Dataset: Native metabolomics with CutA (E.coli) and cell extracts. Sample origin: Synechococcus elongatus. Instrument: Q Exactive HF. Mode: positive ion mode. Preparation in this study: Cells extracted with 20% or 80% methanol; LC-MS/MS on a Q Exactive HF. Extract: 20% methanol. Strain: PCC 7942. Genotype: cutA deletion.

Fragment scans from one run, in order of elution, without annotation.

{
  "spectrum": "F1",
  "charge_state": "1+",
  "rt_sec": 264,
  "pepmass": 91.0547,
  "peakList": [[50.0701,4],[57.9354,11],[59.9308,10],[65.0391,19],[72.9375,6],[88.0047,41],[89.0025,27],[91.0544,100]]
}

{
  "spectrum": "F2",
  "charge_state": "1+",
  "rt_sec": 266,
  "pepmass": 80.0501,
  "peakList": [[53.0029,81],[53.9981,14],[80.0501,100]]
}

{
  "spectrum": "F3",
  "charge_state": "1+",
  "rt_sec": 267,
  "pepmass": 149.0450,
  "peakList": [[65.0392,11],[73.0474,35],[75.0269,22],[91.0581,100],[93.0375,53],[121.0286,43],[121.0382,12],[121.0648,13],[149.0447,49]]
}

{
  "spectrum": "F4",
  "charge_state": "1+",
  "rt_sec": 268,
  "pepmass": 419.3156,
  "peakList": [[52.9907,3],[57.0706,46],[71.0862,100],[85.1018,46],[149.0234,78],[219.7571,18],[303.3178,7],[341.7353,4]]
}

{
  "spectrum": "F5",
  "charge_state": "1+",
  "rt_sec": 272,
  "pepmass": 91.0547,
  "peakList": [[57.9355,13],[59.9308,6],[65.0392,21],[72.9378,8],[73.0475,4],[88.0048,36],[89.0025,34],[91.0545,100]]
}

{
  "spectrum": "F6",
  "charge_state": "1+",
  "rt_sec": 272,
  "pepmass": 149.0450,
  "peakList": [[65.0392,18],[73.0474,46],[75.0268,24],[87.9148,9],[91.0579,100],[93.0374,54],[109.0208,8],[121.0286,31],[121.0386,12],[149.0445,45]]
}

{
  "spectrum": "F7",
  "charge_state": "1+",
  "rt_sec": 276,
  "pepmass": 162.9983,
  "peakList": [[57.0706,3],[80.9457,31],[97.0079,24],[98.9564,7],[115.8494,4],[116.9664,51],[121.0656,6],[125.0025,3],[133.0078,9],[135.0235,7],[137.0386,7],[139.9822,100],[145.0078,13],[151.0183,26]]
}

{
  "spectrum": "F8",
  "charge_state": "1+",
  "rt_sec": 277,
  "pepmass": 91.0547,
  "peakList": [[57.9353,6],[59.9309,2],[65.0393,21],[72.9375,3],[73.0473,2],[84.9463,2],[88.0048,18],[89.0024,17],[91.0546,100]]
}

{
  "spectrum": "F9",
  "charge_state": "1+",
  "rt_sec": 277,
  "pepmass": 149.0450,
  "peakList": [[65.0394,11],[73.0475,59],[75.0268,28],[91.0579,100],[93.0375,56],[95.0157,9],[121.0288,45],[143.9501,10],[149.0445,49]]
}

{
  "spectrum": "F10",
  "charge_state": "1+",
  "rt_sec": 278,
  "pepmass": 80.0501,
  "peakList": [[52.0189,4],[53.0029,65],[53.9983,12],[57.0212,4],[80.0500,100]]
}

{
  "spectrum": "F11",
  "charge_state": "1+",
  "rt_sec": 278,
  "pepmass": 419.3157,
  "peakList": [[57.0705,49],[71.0862,100],[85.1017,50],[149.0234,79],[164.0816,4],[192.0768,15],[202.0848,5],[221.8288,4],[238.0822,6],[310.9547,4],[364.3782,4],[364.4436,4]]
}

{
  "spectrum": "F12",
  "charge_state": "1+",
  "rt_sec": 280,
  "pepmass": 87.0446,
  "peakList": [[53.0028,5],[55.0549,7],[56.9655,36],[57.9356,2],[59.0498,13],[67.0550,4],[69.0705,100],[70.0656,2],[75.0103,4],[84.0155,8],[87.0445,76]]
}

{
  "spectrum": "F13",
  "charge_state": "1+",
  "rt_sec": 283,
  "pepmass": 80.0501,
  "peakList": [[53.0029,65],[53.9981,12],[80.0500,100]]
}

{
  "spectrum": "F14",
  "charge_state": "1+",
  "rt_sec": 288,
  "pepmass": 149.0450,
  "peakList": [[65.0391,20],[73.0473,33],[75.0267,30],[80.0841,8],[91.0579,100],[93.0374,43],[121.0288,54],[149.0445,40]]
}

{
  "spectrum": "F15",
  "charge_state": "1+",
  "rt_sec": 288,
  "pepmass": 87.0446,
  "peakList": [[53.0029,7],[55.0549,9],[56.9655,39],[59.0499,14],[67.0550,3],[69.0705,100],[70.0657,3],[75.0103,2],[84.0156,4],[87.0446,80]]
}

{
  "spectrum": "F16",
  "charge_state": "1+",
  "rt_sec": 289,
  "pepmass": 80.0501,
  "peakList": [[53.0029,79],[53.9981,17],[60.4000,4],[80.0501,100]]
}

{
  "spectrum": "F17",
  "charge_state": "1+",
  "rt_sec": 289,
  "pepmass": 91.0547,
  "peakList": [[57.9355,17],[59.9309,7],[65.0393,23],[72.9377,5],[88.0048,36],[89.0023,21],[91.0545,100]]
}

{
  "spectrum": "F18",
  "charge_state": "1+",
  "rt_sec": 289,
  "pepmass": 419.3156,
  "peakList": [[57.0706,52],[71.0224,3],[71.0862,100],[85.1017,54],[90.0377,3],[90.8709,3],[114.0484,4],[130.0335,4],[149.0235,90]]
}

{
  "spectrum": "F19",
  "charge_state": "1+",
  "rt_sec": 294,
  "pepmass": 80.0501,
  "peakList": [[53.0029,65],[53.9982,11],[72.8795,5],[80.0500,100]]
}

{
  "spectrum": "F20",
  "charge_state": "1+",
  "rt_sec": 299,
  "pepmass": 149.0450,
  "peakList": [[65.0392,16],[73.0475,42],[73.0516,8],[75.0266,20],[80.9824,8],[91.0578,100],[93.0374,54],[103.8835,9],[121.0285,27],[121.0384,10],[149.0442,47]]
}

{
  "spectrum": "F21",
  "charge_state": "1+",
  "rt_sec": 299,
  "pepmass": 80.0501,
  "peakList": [[52.0188,5],[53.0029,72],[53.9980,12],[80.0501,100]]
}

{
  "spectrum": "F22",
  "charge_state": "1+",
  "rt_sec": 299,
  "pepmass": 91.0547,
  "peakList": [[57.9355,17],[59.9308,6],[65.0394,23],[72.9376,5],[88.0048,40],[89.0024,34],[91.0545,100]]
}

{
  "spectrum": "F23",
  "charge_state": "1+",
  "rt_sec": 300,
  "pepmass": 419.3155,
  "peakList": [[57.0706,46],[71.0862,100],[85.1018,49],[149.0234,83],[150.1591,3],[219.7531,12],[219.7797,7]]
}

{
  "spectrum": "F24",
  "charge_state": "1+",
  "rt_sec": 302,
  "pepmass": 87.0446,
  "peakList": [[53.0029,6],[55.0549,5],[56.9655,35],[57.0340,3],[59.0499,14],[67.0549,3],[69.0706,100],[75.0101,3],[84.0156,5],[87.0446,77]]
}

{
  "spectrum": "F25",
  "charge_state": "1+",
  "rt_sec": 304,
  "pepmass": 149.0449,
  "peakList": [[65.0390,17],[73.0474,37],[75.0266,25],[91.0579,100],[93.0376,38],[121.0285,32],[149.0447,50]]
}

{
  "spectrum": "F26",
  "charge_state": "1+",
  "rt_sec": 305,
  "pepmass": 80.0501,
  "peakList": [[53.0029,71],[53.9982,11],[55.1122,4],[64.7531,3],[78.1979,4],[80.0501,100]]
}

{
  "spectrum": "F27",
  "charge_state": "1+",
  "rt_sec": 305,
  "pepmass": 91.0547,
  "peakList": [[56.0772,4],[57.9356,12],[59.9309,9],[65.0392,23],[72.9377,6],[88.0047,39],[89.0024,26],[91.0545,100]]
}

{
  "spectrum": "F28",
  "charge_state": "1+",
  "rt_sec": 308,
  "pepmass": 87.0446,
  "peakList": [[53.0029,8],[55.0550,8],[56.9655,41],[57.9355,2],[59.0498,15],[69.0705,100],[84.0154,5],[87.0446,84]]
}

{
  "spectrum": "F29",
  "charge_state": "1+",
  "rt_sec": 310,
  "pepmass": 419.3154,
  "peakList": [[57.0705,53],[71.0861,100],[85.1018,43],[149.0234,79]]
}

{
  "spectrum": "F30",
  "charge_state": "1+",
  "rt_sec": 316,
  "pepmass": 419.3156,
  "peakList": [[57.0706,56],[71.0862,100],[85.1017,41],[100.9569,3],[149.0234,84],[219.7633,18],[303.3154,4],[303.3531,4]]
}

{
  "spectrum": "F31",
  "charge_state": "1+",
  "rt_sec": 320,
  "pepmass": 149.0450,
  "peakList": [[73.0474,40],[75.0266,24],[91.0578,100],[93.0374,39],[108.9386,9],[121.0288,51],[149.0450,48]]
}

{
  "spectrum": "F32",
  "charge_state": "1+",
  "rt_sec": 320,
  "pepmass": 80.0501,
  "peakList": [[53.0029,79],[53.9982,13],[62.0838,3],[80.0501,100]]
}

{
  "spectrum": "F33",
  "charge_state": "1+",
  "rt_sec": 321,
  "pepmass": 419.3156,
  "peakList": [[57.0706,44],[71.0862,100],[74.0995,4],[85.1017,53],[92.0187,4],[149.0235,84]]
}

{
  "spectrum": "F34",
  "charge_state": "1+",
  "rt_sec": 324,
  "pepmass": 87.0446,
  "peakList": [[53.0029,5],[55.0550,9],[56.9655,32],[57.0705,2],[59.0498,16],[67.0553,2],[69.0705,100],[75.0103,3],[84.0156,8],[87.0446,80]]
}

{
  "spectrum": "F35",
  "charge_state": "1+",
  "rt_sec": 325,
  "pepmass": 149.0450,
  "peakList": [[65.0392,22],[73.0474,49],[75.0267,31],[91.0579,100],[91.8920,9],[93.0373,48],[111.0444,9],[121.0290,47],[121.0383,14],[149.0446,49]]
}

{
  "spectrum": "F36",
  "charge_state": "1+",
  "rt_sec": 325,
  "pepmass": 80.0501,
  "peakList": [[53.0029,64],[53.9985,12],[54.9560,4],[56.0784,3],[70.0359,4],[80.0501,100]]
}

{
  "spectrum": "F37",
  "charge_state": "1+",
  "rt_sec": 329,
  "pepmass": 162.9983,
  "peakList": [[57.0705,5],[80.9458,24],[81.9470,3],[97.0083,16],[98.9560,7],[105.0335,5],[105.0702,4],[116.9664,47],[121.0650,7],[123.0807,3],[125.0033,4],[133.0074,5],[135.0234,4],[135.0806,3],[137.0387,7],[139.9822,100],[145.0078,13],[150.1198,3],[151.0182,22]]
}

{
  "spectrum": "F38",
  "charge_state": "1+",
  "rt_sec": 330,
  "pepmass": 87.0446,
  "peakList": [[53.0029,3],[55.0550,10],[56.9655,35],[59.0499,15],[67.0548,2],[68.9429,2],[69.0705,100],[75.0105,4],[84.0155,9],[87.0446,84]]
}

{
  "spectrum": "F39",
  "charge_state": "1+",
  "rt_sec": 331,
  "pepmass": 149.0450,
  "peakList": [[73.0473,50],[75.0265,24],[91.0579,100],[93.0373,52],[121.0285,53],[121.0385,18],[149.0448,59]]
}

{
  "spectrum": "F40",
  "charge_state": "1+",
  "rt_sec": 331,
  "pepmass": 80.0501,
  "peakList": [[52.0187,4],[53.0029,63],[53.9981,11],[80.0501,100]]
}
